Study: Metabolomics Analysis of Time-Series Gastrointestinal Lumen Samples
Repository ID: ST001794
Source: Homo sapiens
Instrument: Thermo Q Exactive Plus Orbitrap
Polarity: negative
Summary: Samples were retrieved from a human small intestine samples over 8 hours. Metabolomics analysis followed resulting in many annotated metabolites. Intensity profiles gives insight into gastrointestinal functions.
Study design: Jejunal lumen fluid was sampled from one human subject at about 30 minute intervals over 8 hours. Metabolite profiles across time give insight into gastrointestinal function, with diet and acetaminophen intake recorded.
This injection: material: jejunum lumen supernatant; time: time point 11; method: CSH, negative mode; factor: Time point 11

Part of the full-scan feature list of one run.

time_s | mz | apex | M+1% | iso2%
30 | 125.8982 | 1.4e5 | - | -
30 | 307.0809 | 1.2e5 | - | -
30 | 128.0488 | 1.1e5 | - | -
31 | 212.0543 | 2.7e5 | - | -
31 | 273.0755 | 1.7e5 | - | -
31 | 291.0060 | 1.1e5 | - | -
31 | 313.1179 | 9.1e5 | 23 | -
31 | 557.3121 | 4.3e5 | - | -
31 | 120.5729 | 3.6e5 | - | -
31 | 167.0597 | 3.4e5 | - | -
31 | 191.0543 | 3.4e5 | - | -
31 | 343.0442 | 2.1e5 | - | -
31 | 549.3256 | 1.4e5 | - | -
31 | 152.0334 | 1.0e5 | - | -
31 | 415.0324 | 9.8e4 | - | -
32 | 538.3183 | 8.3e5 | 33 | -
32 | 549.2863 | 5.9e5 | - | -
32 | 631.3825 | 3.6e5 | - | -
32 | 492.2765 | 2.5e5 | 52 | -
32 | 495.2761 | 1.7e5 | - | -
32 | 143.1059 | 3.9e5 | - | -
32 | 513.3407 | 2.0e5 | - | -
33 | 449.2522 | 5.6e5 | - | -
33 | 329.0837 | 5.4e5 | - | -
33 | 537.3233 | 2.1e5 | - | -
33 | 319.1897 | 1.0e5 | - | -
33 | 527.3020 | 9.8e4 | - | -
33 | 494.2921 | 7.7e5 | - | -
33 | 249.1482 | 4.4e5 | - | -
33 | 639.4085 | 3.4e5 | - | -
33 | 375.2401 | 3.4e5 | - | -
33 | 135.0341 | 2.1e5 | - | -
33 | 402.2586 | 2.1e5 | - | -
33 | 178.9434 | 1.6e5 | - | -
33 | 595.3827 | 1.2e5 | - | -
33 | 154.0604 | 1.2e5 | - | -
33 | 134.8634 | 1.1e5 | - | -
33 | 355.1021 | 1.1e5 | - | -
33 | 694.3706 | 1.0e5 | - | -
33 | 427.2346 | 2.9e5 | - | -
33 | 139.0053 | 2.0e5 | - | -
33 | 553.3164 | 9.8e4 | - | -
34 | 541.3179 | 4.8e5 | - | -
34 | 335.2213 | 4.7e5 | - | -
34 | 143.0485 | 2.3e5 | - | -
34 | 577.3721 | 2.1e5 | - | -
34 | 238.9100 | 1.1e5 | - | -
34 | 311.2213 | 9.8e5 | 20 | -
34 | 234.9193 | 3.9e5 | - | -
34 | 411.2400 | 2.7e5 | - | -
34 | 711.2687 | 2.2e5 | - | -
34 | 633.2896 | 2.0e5 | - | -
34 | 275.1640 | 1.8e5 | - | -
34 | 213.0196 | 1.4e5 | - | -
34 | 357.2530 | 1.1e5 | - | -
34 | 147.9447 | 1.1e5 | - | -
35 | 157.1216 | 6.8e5 | - | -
35 | 169.1217 | 2.4e5 | - | -
35 | 137.0255 | 1.0e5 | - | -
35 | 575.3073 | 9.6e4 | - | -
35 | 288.9073 | 2.5e5 | - | -
35 | 269.2473 | 9.4e4 | - | -
36 | 212.0202 | 8.7e5 | - | -
36 | 359.1825 | 2.6e5 | - | -
36 | 315.1951 | 1.3e5 | - | -
36 | 539.3381 | 1.2e5 | - | -
36 | 126.9995 | 4.1e5 | - | -
36 | 309.2057 | 3.9e5 | 25 | -
36 | 539.3019 | 1.5e5 | - | -
36 | 175.9515 | 1.1e5 | - | -
36 | 241.1794 | 1.1e5 | - | -
37 | 453.2950 | 1.6e5 | - | -
37 | 669.3745 | 1.2e5 | - | -
37 | 255.1951 | 9.9e4 | - | -
37 | 393.2737 | 6.0e5 | 24 | -
37 | 210.9300 | 5.3e5 | - | -
37 | 375.2633 | 3.4e5 | 33 | -
37 | 239.0583 | 2.9e5 | - | -
37 | 137.0256 | 1.8e5 | - | -
37 | 199.1696 | 1.4e5 | - | -
37 | 166.0312 | 1.3e5 | - | -
38 | 527.2838 | 2.8e5 | - | -
38 | 144.9728 | 2.2e5 | - | -
38 | 753.3895 | 1.4e5 | - | -
38 | 418.9110 | 1.1e5 | - | -
38 | 569.2893 | 1.0e5 | - | -
38 | 437.3001 | 7.8e5 | 29 | -
38 | 440.2750 | 2.7e5 | - | -
38 | 567.2921 | 2.5e5 | - | -
38 | 521.3279 | 2.4e5 | - | -
38 | 531.3151 | 2.3e5 | - | -
38 | 279.2315 | 1.6e5 | - | -
38 | 423.2848 | 1.6e5 | - | -
38 | 215.0083 | 1.3e5 | - | -
38 | 336.9081 | 9.7e4 | - | -
38 | 589.3201 | 9.4e4 | - | -
38 | 377.2802 | 4.4e5 | - | -
38 | 476.2302 | 3.1e5 | - | -
38 | 132.8661 | 1.4e5 | - | -
38 | 329.2107 | 1.2e5 | - | -
39 | 417.2869 | 2.8e5 | - | -
39 | 292.8900 | 2.8e5 | - | -
39 | 441.3315 | 2.1e5 | - | -
39 | 116.9707 | 1.4e5 | - | -
39 | 201.0239 | 1.1e5 | - | -
39 | 336.9625 | 1.0e5 | - | -
40 | 171.1373 | 5.0e5 | - | -
40 | 116.9268 | 2.1e5 | - | -
40 | 183.1374 | 1.6e5 | - | -
40 | 291.1953 | 1.5e5 | - | -
40 | 238.9101 | 1.2e5 | - | -
40 | 315.2524 | 4.4e5 | - | -
40 | 537.3231 | 2.2e5 | - | -
40 | 482.3003 | 2.1e5 | - | -
40 | 137.0257 | 2.0e5 | - | -
40 | 202.9857 | 1.6e5 | - | -
40 | 207.1375 | 1.5e5 | - | -
40 | 312.8965 | 1.2e5 | - | -
41 | 433.2150 | 3.5e5 | - | -
41 | 374.8929 | 1.7e5 | - | -
41 | 143.9765 | 9.5e4 | - | -
41 | 271.2266 | 3.3e5 | - | -
42 | 481.2971 | 7.4e5 | - | -
42 | 279.1621 | 6.1e5 | - | -
42 | 212.0458 | 1.1e5 | - | -
42 | 558.2787 | 7.8e5 | - | -
42 | 119.0688 | 4.9e5 | - | -
42 | 142.9771 | 4.5e5 | - | -
42 | 371.2420 | 3.6e5 | - | -
42 | 119.0714 | 2.3e5 | - | -
42 | 487.1276 | 1.8e5 | - | -
42 | 315.1951 | 1.3e5 | - | -
42 | 220.0187 | 1.2e5 | - | -
42 | 157.0852 | 1.0e5 | - | -
42 | 489.1227 | 9.7e4 | - | -
42 | 329.2104 | 6.0e5 | - | -
42 | 135.0342 | 1.8e5 | - | -
42 | 213.0211 | 1.3e5 | - | -
43 | 485.1316 | 4.7e5 | - | -
43 | 415.2713 | 4.4e5 | 31 | 27
43 | 361.2846 | 2.1e5 | - | -
44 | 595.2866 | 5.8e5 | - | -
44 | 414.8855 | 1.5e5 | - | -
44 | 212.9258 | 2.6e5 | - | -
44 | 331.2030 | 2.0e5 | - | -
44 | 211.2262 | 1.9e5 | - | -
44 | 215.0809 | 9.3e4 | - | -
45 | 521.3282 | 6.6e5 | - | -
45 | 185.1532 | 3.2e5 | - | -
45 | 311.2211 | 3.1e5 | - | -
45 | 329.2107 | 3.0e5 | - | -
45 | 139.0053 | 2.5e5 | - | -
45 | 227.2002 | 1.1e5 | - | -
45 | 197.1532 | 3.4e5 | - | -
45 | 319.2263 | 2.6e5 | - | -
45 | 428.8714 | 1.9e5 | - | -
45 | 212.0990 | 1.6e5 | - | -
46 | 369.2391 | 3.7e5 | - | -
46 | 139.0383 | 2.0e5 | - | -
46 | 148.1114 | 1.4e5 | - | -
47 | 173.9558 | 4.8e5 | - | -
47 | 135.0341 | 1.9e5 | - | -
48 | 287.9100 | 1.3e5 | - | -
48 | 336.9083 | 9.9e4 | - | -
48 | 233.9226 | 2.2e5 | - | -
48 | 374.8928 | 1.5e5 | 29 | -
49 | 396.9288 | 2.0e5 | - | -
49 | 114.9345 | 2.6e5 | - | -
49 | 116.9707 | 1.8e5 | - | -
49 | 434.8593 | 1.2e5 | - | -
50 | 314.9263 | 2.9e5 | - | -
50 | 474.8518 | 1.0e5 | - | -
50 | 299.0046 | 1.3e5 | - | -
50 | 238.8689 | 1.1e5 | - | -
51 | 735.3784 | 8.9e5 | 49 | 17
51 | 293.1780 | 8.1e5 | 18 | -
51 | 711.3339 | 4.2e5 | 46 | 40
51 | 139.0053 | 2.7e5 | - | -
51 | 675.3571 | 3.9e5 | 34 | -
51 | 271.2267 | 2.6e5 | - | -
51 | 236.8687 | 9.3e4 | - | -
52 | 507.2705 | 4.3e5 | 26 | -
52 | 137.0257 | 2.8e5 | - | -
52 | 246.9797 | 1.0e5 | - | -
52 | 211.2232 | 1.1e5 | - | -
52 | 125.8983 | 1.0e5 | - | -
52 | 499.1471 | 1.0e5 | - | -
52 | 123.9702 | 1.0e5 | - | -
53 | 124.9666 | 3.1e5 | - | -
53 | 288.9074 | 3.1e5 | - | -
53 | 200.9482 | 2.1e5 | - | -
53 | 141.9807 | 1.5e5 | - | -
53 | 204.9400 | 1.2e5 | - | -
53 | 304.2126 | 1.2e5 | - | -
53 | 212.1275 | 1.0e6 | - | -
53 | 209.9329 | 1.8e5 | - | -
53 | 194.9045 | 1.4e5 | - | -
53 | 220.0187 | 1.0e5 | - | -
54 | 202.9441 | 5.5e5 | - | -
54 | 240.8692 | 1.6e5 | - | -
